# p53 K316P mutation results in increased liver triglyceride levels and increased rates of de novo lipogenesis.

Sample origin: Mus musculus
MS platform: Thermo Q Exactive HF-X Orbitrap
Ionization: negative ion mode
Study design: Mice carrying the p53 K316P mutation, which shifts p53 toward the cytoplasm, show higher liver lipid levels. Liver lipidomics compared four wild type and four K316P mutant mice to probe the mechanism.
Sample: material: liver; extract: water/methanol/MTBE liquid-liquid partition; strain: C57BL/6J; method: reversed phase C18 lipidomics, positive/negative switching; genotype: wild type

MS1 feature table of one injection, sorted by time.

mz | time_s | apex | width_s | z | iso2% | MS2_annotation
829.646 | 674 | 4.3e7 | 10 | 1 | 16 |
798.604 | 674 | 3.0e7 | 7 | 1 | 14 |
769.624 | 674 | 2.7e7 | 10 | 1 | 11 |
1673.251 | 674 | 3.2e6 | 5 | 1 | - |
821.590 | 674 | 2.9e6 | 14 | - | - |
926.612 | 674 | 2.2e6 | 8 | 1 | - |
782.572 | 674 | 1.7e6 | 7 | - | - |
897.633 | 674 | 1.6e6 | 12 | 1 | - |
1588.278 | 674 | 1.6e6 | 5 | 1 | - |
1608.196 | 675 | 3.7e6 | 7 | 1 | 48 |
1579.219 | 675 | 2.3e6 | 7 | 1 | 42 |
1553.204 | 675 | 1.8e6 | 7 | 1 | 95 |
794.572 | 676 | 1.1e8 | 6 | 1 | 15 |
862.560 | 676 | 5.6e6 | 6 | 1 | 14 |
1590.148 | 676 | 1.8e6 | 4 | 1 | 74 |
1249.817 | 676 | 1.7e6 | 6 | 1 | - |
744.557 | 678 | 5.5e7 | 8 | 1 | - |
718.541 | 678 | 5.1e6 | 6 | 1 | 13 | PE 34:0, C39H78NO8P [M-H]-
764.562 | 678 | 2.7e6 | 6 | - | - |
892.645 | 678 | 2.2e6 | 6 | 1 | - |
1540.133 | 678 | 2.1e6 | 5 | 1 | - |
812.544 | 679 | 3.4e6 | 6 | 1 | 16 |
828.594 | 680 | 2.3e6 | 5 | 1 | - |
884.641 | 682 | 7.7e6 | 7 | 1 | 16 |
754.622 | 682 | 5.2e6 | 7 | 1 | - |
800.628 | 682 | 4.7e6 | 7 | 1 | - |
852.659 | 682 | 2.3e6 | 5 | 1 | 16 |
824.620 | 682 | 2.2e6 | 7 | 1 | - | C47H87NO8P-
790.599 | 682 | 2.0e6 | 7 | 1 | 44 |
806.652 | 682 | 2.0e6 | 12 | 1 | - |
802.578 | 683 | 2.2e7 | 5 | 1 | - |
870.566 | 683 | 1.6e6 | 5 | 1 | - |
770.572 | 684 | 4.2e7 | 8 | 1 | - |
875.688 | 684 | 5.0e6 | 5 | 1 | 18 |
838.561 | 684 | 3.3e6 | 11 | 1 | - |
563.553 | 684 | 3.2e6 | 7 | 1 | - | C36H71N2O2-
815.667 | 684 | 3.1e6 | 5 | 1 | - |
599.530 | 684 | 2.6e6 | 7 | 1 | 39 |
910.656 | 684 | 1.7e6 | 7 | - | - |
778.577 | 686 | 4.4e7 | 7 | 1 | - | C45H82NO7P [M-H]-
609.559 | 686 | 2.0e7 | 7 | 1 | 8 |
846.625 | 686 | 3.4e6 | 7 | 1 | 17 |
846.565 | 686 | 2.8e6 | 7 | 1 | - |
911.652 | 686 | 2.3e6 | 12 | 1 | 18 |
843.662 | 687 | 2.9e7 | 10 | 1 | 15 |
783.640 | 687 | 1.8e7 | 11 | 1 | 14 |
789.651 | 687 | 3.9e6 | 7 | 1 | 13 |
805.646 | 687 | 1.9e6 | 7 | - | - |
745.624 | 687 | 1.6e6 | 7 | 1 | - |
849.672 | 688 | 5.6e6 | 7 | 1 | 14 |
1482.908 | 690 | 4.2e7 | 5 | 1 | 39 |
804.594 | 690 | 8.3e6 | 11 | 1 | - |
868.646 | 690 | 2.9e6 | 5 | 1 | - |
934.657 | 690 | 1.7e6 | 5 | 1 | - |
817.647 | 691 | 4.2e7 | 7 | 1 | 14 | SM 39:1;O2, C44H89N2O6P [M+HCOO]-
757.625 | 691 | 2.9e7 | 7 | 1 | 11 |
792.615 | 691 | 4.7e6 | 5 | 1 | 12 |
732.593 | 691 | 1.7e6 | 5 | 1 | - |
1263.834 | 693 | 5.4e6 | 7 | 1 | 29 |
1279.828 | 693 | 4.3e6 | 7 | 1 | 29 |
1147.786 | 693 | 2.1e6 | 5 | 1 | 31 |
822.604 | 694 | 4.3e6 | 7 | 1 | 18 | PE 42:4, C47H86NO8P [M-H]-
826.680 | 694 | 2.3e6 | 7 | 1 | - |
872.685 | 694 | 1.6e6 | 7 | 1 | - |
778.578 | 695 | 3.7e7 | 7 | 1 | - |
846.565 | 695 | 3.5e6 | 7 | 1 | - |
265.148 | 696 | 3.9e6 | 10 | 1 | 4 |
728.562 | 698 | 8.5e6 | 7 | 1 | - |
846.670 | 698 | 2.1e6 | 7 | - | - |
836.637 | 698 | 1.8e6 | 10 | 1 | 40 |
936.673 | 698 | 1.7e6 | 5 | 1 | - |
801.668 | 698 | 1.7e6 | 5 | 1 | - |
768.638 | 699 | 2.6e6 | 7 | - | - |
814.643 | 699 | 2.4e6 | 7 | 1 | - |
860.641 | 701 | 1.3e7 | 7 | 1 | 14 |
780.590 | 701 | 9.2e6 | 22 | 1 | 14 |
910.656 | 701 | 4.6e6 | 7 | 1 | - |
800.619 | 701 | 4.1e6 | 7 | 1 | 13 |
834.626 | 702 | 8.5e6 | 7 | 1 | - |
730.576 | 702 | 4.1e6 | 9 | 1 | - |
774.604 | 702 | 3.1e6 | 5 | 1 | - |
754.577 | 703 | 3.4e6 | 7 | 1 | - |
704.561 | 703 | 1.9e6 | 7 | 1 | - |
857.677 | 705 | 4.3e8 | 7 | 1 | 16 |
797.656 | 705 | 2.6e8 | 5 | 1 | 16 |
1670.355 | 705 | 4.7e7 | 5 | 1 | 62 |
925.665 | 705 | 1.3e7 | 7 | 1 | 18 |
1738.340 | 705 | 5.0e6 | 5 | - | - |
863.688 | 705 | 3.7e6 | 7 | 1 | - |
847.648 | 705 | 3.1e6 | 7 | - | - |
874.668 | 705 | 2.4e6 | 8 | 1 | - |
803.667 | 705 | 1.9e6 | 5 | - | - |
1644.339 | 707 | 3.3e7 | 7 | 1 | 54 |
886.656 | 707 | 5.3e6 | 8 | 1 | 11 |
1712.327 | 707 | 2.7e6 | 5 | 1 | 64 |
831.662 | 709 | 5.4e8 | 7 | 1 | 14 |
771.640 | 709 | 3.3e8 | 7 | 1 | 14 |
1618.322 | 709 | 6.8e7 | 7 | 1 | 51 |
690.605 | 709 | 2.4e7 | 7 | 1 | 11 |
644.600 | 709 | 1.6e7 | 7 | 1 | 9 |
756.592 | 709 | 5.6e6 | 7 | 1 | 19 |
821.632 | 709 | 3.6e6 | 8 | 1 | - |
832.100 | 709 | 2.9e6 | 7 | 1 | - |
772.028 | 709 | 1.9e6 | 5 | 1 | - |
899.649 | 710 | 1.2e7 | 9 | 1 | 17 |
1686.309 | 710 | 5.0e6 | 7 | 1 | 60 |
848.654 | 710 | 2.3e6 | 15 | 1 | - |
772.588 | 711 | 1.6e7 | 8 | 1 | 17 |
638.574 | 711 | 1.3e7 | 5 | 1 | 7 |
592.569 | 711 | 7.1e6 | 5 | 1 | - |
822.601 | 711 | 4.7e6 | 7 | 1 | 19 | PE 42:4, C47H86NO8P [M-H]-
1559.245 | 711 | 3.4e6 | 4 | 1 | 31 |
664.590 | 713 | 1.9e7 | 7 | 1 | 11 |
618.584 | 713 | 1.1e7 | 7 | 1 | 11 |
1641.338 | 713 | 1.7e6 | 7 | 1 | 63 |
799.608 | 713 | 1.6e6 | 20 | 1 | - |
854.674 | 714 | 2.3e7 | 5 | 1 | 16 |
808.669 | 714 | 2.1e7 | 5 | 1 | 17 |
844.645 | 714 | 3.5e6 | 7 | - | - |
746.572 | 714 | 1.7e6 | 5 | - | - |
620.600 | 717 | 2.5e6 | 5 | 1 | - |
782.653 | 718 | 5.1e7 | 7 | 1 | 15 |
828.659 | 718 | 5.0e7 | 7 | 1 | 16 |
818.630 | 718 | 1.0e7 | 7 | 1 | 46 |
896.645 | 718 | 5.3e6 | 5 | 1 | 19 |
800.674 | 718 | 2.5e6 | 7 | 1 | - |
806.609 | 719 | 1.9e6 | 12 | - | - |
664.626 | 721 | 2.5e6 | 11 | 1 | 13 |
811.672 | 721 | 2.2e6 | 7 | 1 | - |
877.703 | 722 | 9.0e6 | 5 | 1 | 15 |
817.683 | 722 | 5.6e6 | 5 | 1 | - |
834.680 | 722 | 5.6e6 | 5 | 1 | - |
774.659 | 722 | 3.4e6 | 5 | 1 | - |
871.694 | 722 | 3.4e6 | 8 | 1 | - |
637.590 | 723 | 6.8e6 | 5 | 1 | - |
678.606 | 725 | 6.3e6 | 11 | 1 | 12 |
632.600 | 725 | 4.3e6 | 11 | 1 | 10 |
638.613 | 725 | 2.5e6 | 7 | 1 | 13 |
726.561 | 725 | 2.0e6 | 8 | 1 | 16 |
684.616 | 725 | 1.8e6 | 7 | 1 | 13 |
845.678 | 726 | 1.8e8 | 7 | 1 | 15 |
785.656 | 726 | 1.2e8 | 7 | 1 | 13 |
1646.356 | 726 | 1.4e7 | 5 | 1 | 60 |
913.665 | 726 | 1.1e7 | 8 | 1 | 17 |
1714.343 | 726 | 3.6e6 | 9 | 1 | 70 |
835.648 | 726 | 2.9e6 | 8 | 1 | 34 |
862.667 | 726 | 2.2e6 | 8 | 1 | - |
981.652 | 726 | 1.8e6 | 9 | 1 | 13 |
652.590 | 727 | 7.2e6 | 7 | 1 | 11 |
606.584 | 727 | 5.2e6 | 7 | 1 | 12 | C39H77NO3 [M-H]-
806.609 | 729 | 1.9e6 | 7 | 1 | - |
828.696 | 731 | 2.6e6 | 7 | 1 | - |
756.593 | 731 | 1.9e6 | 7 | 1 | - |
874.701 | 731 | 1.8e6 | 7 | - | - |
842.675 | 733 | 1.4e7 | 7 | 1 | 15 |
796.669 | 733 | 1.3e7 | 7 | 1 | 15 |
833.647 | 733 | 2.3e6 | 5 | - | - |
938.687 | 733 | 2.3e6 | 7 | 1 | 24 |
834.644 | 733 | 2.2e6 | 7 | - | - |
888.671 | 733 | 1.7e6 | 8 | 1 | 22 |
758.608 | 735 | 3.9e6 | 7 | 1 | - |
848.695 | 737 | 1.8e6 | 7 | - | - |
885.709 | 738 | 1.9e6 | 8 | 1 | - | SM 44:2;O2, C49H97N2O6P [M+HCOO]-
682.592 | 739 | 3.5e6 | 7 | - | - |
760.608 | 739 | 2.6e6 | 7 | 1 | - |
914.687 | 739 | 2.5e6 | 7 | 1 | - |
859.693 | 741 | 4.4e8 | 7 | 1 | 16 |
799.671 | 741 | 2.4e8 | 7 | 1 | 15 |
692.621 | 741 | 1.3e8 | 5 | 1 | 12 |
646.616 | 741 | 7.3e7 | 5 | 1 | 13 | C42H80NO3-
1674.386 | 741 | 5.4e7 | 5 | 1 | 54 |
927.680 | 741 | 1.3e7 | 9 | 1 | 21 |
1742.372 | 741 | 6.1e6 | 8 | 1 | 64 |
876.682 | 741 | 3.0e6 | 11 | 1 | 20 |
390.375 | 741 | 2.5e6 | 5 | 1 | - |
652.625 | 741 | 2.3e6 | 5 | 1 | - |
801.625 | 741 | 2.3e6 | 7 | - | - |
849.664 | 742 | 4.0e6 | 13 | 1 | 34 |
795.630 | 743 | 2.4e6 | 5 | 1 | - |
666.605 | 745 | 1.3e8 | 5 | 1 | 11 |
620.600 | 745 | 7.7e7 | 5 | 1 | 10 |
364.359 | 745 | 3.4e6 | 5 | - | - |
734.594 | 745 | 2.5e6 | 7 | 1 | - |
1028.770 | 745 | 2.1e6 | 7 | 1 | - |
995.667 | 745 | 2.0e6 | 13 | 1 | - |
656.577 | 746 | 8.1e6 | 7 | 1 | 38 |
683.596 | 746 | 3.0e6 | 7 | - | - |
856.691 | 749 | 3.1e7 | 5 | 1 | 16 |
810.686 | 749 | 2.9e7 | 5 | 1 | 16 |
846.662 | 749 | 7.7e6 | 8 | 1 | 39 |
924.678 | 749 | 3.1e6 | 5 | 1 | - |
684.610 | 751 | 2.3e6 | 5 | 1 | 40 |
695.641 | 751 | 2.2e6 | 5 | 1 | - |
862.712 | 753 | 3.8e6 | 7 | 1 | - |
802.691 | 753 | 2.7e6 | 5 | - | - |
265.148 | 754 | 4.0e6 | 79 | 1 | - |
293.180 | 754 | 1.6e6 | 18 | - | - |
873.711 | 755 | 1.1e7 | 11 | 1 | 18 |
813.688 | 755 | 7.0e6 | 12 | 1 | 14 |
668.622 | 755 | 4.7e6 | 5 | 1 | - |
